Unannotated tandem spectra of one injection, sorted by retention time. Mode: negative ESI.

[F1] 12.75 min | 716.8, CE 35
280.6 100
254.5 74
452.4 11
451.4 10
424.2 8
255.7 6
252.5 6
490.4 5
282.7 4
477.7 4

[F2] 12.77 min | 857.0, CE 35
566.6 100
436.3 39
514.6 33
817.1 22
445.7 17
524.5 17
544.4 17
462.4 11

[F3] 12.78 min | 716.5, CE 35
280.6 100
254.6 92
716.2 48
451.7 25
387.7 12
282.4 10
252.5 8
477.9 7
139.3 3

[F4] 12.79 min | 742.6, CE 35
280.7 100
477.6 5
330.3 2
477.9 2

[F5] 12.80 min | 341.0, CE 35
238.4 100
280.4 36
320.1 24
154.4 17
196.4 16
197.2 8
216.0 8
239.1 6
298.1 4
300.5 4

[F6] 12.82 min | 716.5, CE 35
280.6 100
254.6 79
716.3 42
451.7 19
477.7 15
283.4 10
433.8 8
282.7 7
256.0 4
279.9 4

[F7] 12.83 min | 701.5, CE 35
281.6 100
280.5 86
435.6 68
436.7 60
255.5 28
254.6 25
461.8 19
418.7 17
462.8 12
417.7 11

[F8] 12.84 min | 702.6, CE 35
254.6 100
463.8 67
702.2 62
281.5 53
280.5 52
435.7 44
402.6 39
445.8 37
419.7 28
418.6 23

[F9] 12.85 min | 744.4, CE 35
280.6 100
744.3 28
282.7 28
479.7 22
281.5 8
308.7 4

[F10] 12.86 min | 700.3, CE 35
280.6 100
435.6 62
700.1 21
254.7 17
461.8 11
417.7 10
252.6 8
374.8 6
443.7 3

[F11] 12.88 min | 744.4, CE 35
280.6 100
282.6 48
281.6 42
744.2 31
479.9 24
308.4 3
477.7 3

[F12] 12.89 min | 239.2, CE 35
194.6 100
218.2 86
154.3 50

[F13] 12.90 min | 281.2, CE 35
220.4 100
260.2 67
240.5 61
176.4 41
216.3 28
236.7 26
156.2 24
204.7 16
196.3 15
192.0 13

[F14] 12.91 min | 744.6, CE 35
280.6 100
282.7 43
479.7 36
308.8 11
254.6 6
459.6 4
461.8 3
477.8 2

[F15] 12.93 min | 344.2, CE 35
283.6 100
255.3 75

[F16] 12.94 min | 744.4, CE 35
280.6 100
282.6 32
479.8 31
744.2 22
254.5 3
477.5 2

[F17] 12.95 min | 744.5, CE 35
280.5 100
282.5 29
479.6 24
744.1 23
283.4 11
308.7 10
478.8 2

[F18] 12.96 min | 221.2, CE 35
156.8 100
200.3 70
172.1 60
180.6 60
136.1 40
176.2 20

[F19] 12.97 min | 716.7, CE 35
280.5 100
254.6 56
434.0 20
282.5 13
451.7 11
252.8 8
479.8 3

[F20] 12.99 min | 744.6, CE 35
281.6 100
280.5 82
282.8 63
308.7 32

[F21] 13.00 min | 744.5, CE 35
280.6 100
479.7 33
744.2 33
282.5 33
254.9 16
281.7 5
478.7 5
459.9 5
283.8 4
454.7 4

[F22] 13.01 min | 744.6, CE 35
280.6 100
282.5 53
254.5 23
283.5 12

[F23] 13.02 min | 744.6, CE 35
280.6 100
282.6 26
254.6 21
479.7 14
308.5 5
724.6 4
281.8 4
459.7 3
408.4 3
490.7 3

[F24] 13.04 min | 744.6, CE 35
280.6 100
282.6 50
479.7 37
744.2 15
254.4 10
139.6 5
282.1 3
505.9 2

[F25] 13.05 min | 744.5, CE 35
280.6 100
282.7 36
595.4 3
254.5 2

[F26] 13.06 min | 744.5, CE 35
280.5 100
281.2 37
254.7 28
298.2 4

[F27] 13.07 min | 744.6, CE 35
280.6 100
254.6 26
282.6 10
281.2 5
444.3 3

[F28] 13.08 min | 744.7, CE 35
280.6 100
254.4 15
282.3 8
281.8 6
283.2 5
524.4 4
460.4 3

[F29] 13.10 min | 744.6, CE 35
280.5 100
282.6 36
254.9 24
389.8 3

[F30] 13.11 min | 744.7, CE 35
280.6 100
254.6 11
195.4 5
367.4 3

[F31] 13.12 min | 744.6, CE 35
280.6 100
254.6 50
282.7 35
281.4 22
505.6 14
284.0 2

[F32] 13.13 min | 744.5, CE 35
280.7 100
254.4 40
282.6 12

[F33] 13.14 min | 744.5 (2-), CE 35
280.7 100
254.7 74
282.7 47
744.2 47
479.8 22
505.9 6
139.4 4
330.3 3

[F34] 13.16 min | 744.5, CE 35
280.6 100
254.6 56
282.6 32
281.6 27

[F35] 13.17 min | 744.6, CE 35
280.7 100
254.5 42
282.3 24
283.1 8
279.7 3

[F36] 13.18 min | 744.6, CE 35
280.6 100
254.7 18
282.5 12
255.6 3
281.8 3

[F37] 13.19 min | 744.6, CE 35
280.6 100
254.6 83
282.3 28
281.3 12

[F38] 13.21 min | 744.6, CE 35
280.6 100
282.6 57
254.7 53
744.3 24
479.6 11
308.8 9
252.6 4
538.5 4
593.8 4
505.8 3

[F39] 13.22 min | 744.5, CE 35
280.3 100
281.9 81
280.8 63
254.4 14
255.8 14
410.2 5
394.5 3

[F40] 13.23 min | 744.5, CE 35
280.6 100
254.6 49
282.8 27
337.4 12

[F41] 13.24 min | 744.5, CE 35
280.7 100
254.7 28
308.6 21
254.2 11
282.0 9
474.5 4
283.0 3

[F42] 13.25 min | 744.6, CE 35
280.5 100
282.8 26
254.5 21
424.3 8

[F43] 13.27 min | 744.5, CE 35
280.6 100
254.6 81
282.6 19
283.4 10

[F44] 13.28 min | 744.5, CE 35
280.5 100
254.5 61
282.7 11
282.0 5
354.5 4
338.3 3

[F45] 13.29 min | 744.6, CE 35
280.5 100
254.6 55
281.5 8
438.5 6
282.3 5
428.5 4
450.3 4

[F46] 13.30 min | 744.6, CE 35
280.6 100
254.6 57
479.8 40
282.7 28
487.5 17
505.7 10
255.2 7
308.5 3
436.5 3
459.5 3

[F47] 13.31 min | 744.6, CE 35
280.6 100
254.6 40
336.4 11
282.6 7
283.1 2
419.4 2

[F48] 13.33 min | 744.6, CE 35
280.7 100
254.6 79
282.6 22
308.8 12
401.3 4
460.2 4

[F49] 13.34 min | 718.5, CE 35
254.6 100
479.8 6
718.2 5
255.9 2

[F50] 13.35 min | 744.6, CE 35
280.6 100
254.5 27
282.6 12
465.5 7
388.2 5
519.8 2

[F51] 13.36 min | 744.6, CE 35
280.6 100
254.6 37
282.8 11
282.4 10
450.2 2

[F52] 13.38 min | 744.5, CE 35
254.5 100
280.6 59
282.6 12
330.3 4
255.0 2

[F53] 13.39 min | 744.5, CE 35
280.5 100
281.3 18
254.7 17
282.8 11
372.5 5
281.9 4

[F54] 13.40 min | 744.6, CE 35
280.6 100
254.6 84
282.6 11
744.9 5
280.0 3
348.2 2
375.9 2

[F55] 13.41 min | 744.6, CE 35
280.6 100
254.9 54
281.5 28
282.8 9

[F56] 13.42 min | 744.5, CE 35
282.7 100
280.7 89
254.7 71
476.7 3

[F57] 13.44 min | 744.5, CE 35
280.7 100
254.6 48
479.6 29
744.2 28
282.5 12
281.8 11
283.8 8
256.0 5
314.5 3

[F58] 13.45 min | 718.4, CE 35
254.6 100
718.3 32
479.7 30
255.8 12
428.3 5
434.3 5
252.6 2
280.6 2
506.5 2

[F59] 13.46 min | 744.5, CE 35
280.6 100
744.4 31
254.7 29
479.8 12
309.0 10
505.9 9
282.5 7
255.8 4
281.3 3
487.8 3

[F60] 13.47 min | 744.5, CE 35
280.6 100
254.8 46
282.5 8

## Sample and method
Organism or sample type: Mus musculus
Mass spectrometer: ABI Sciex 5500 QTrap
Material: embryonic eye lens
Time: embryonic day 18.5
Genotype: Gpx4 knockout
Method: EMS with IDA, negative mode, C18
Run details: sample source: Eye lens tissue
Study: Deficiency in glutathione peroxidase 4 (GPX4) results in abnormal lens development and newborn cataract
Accession: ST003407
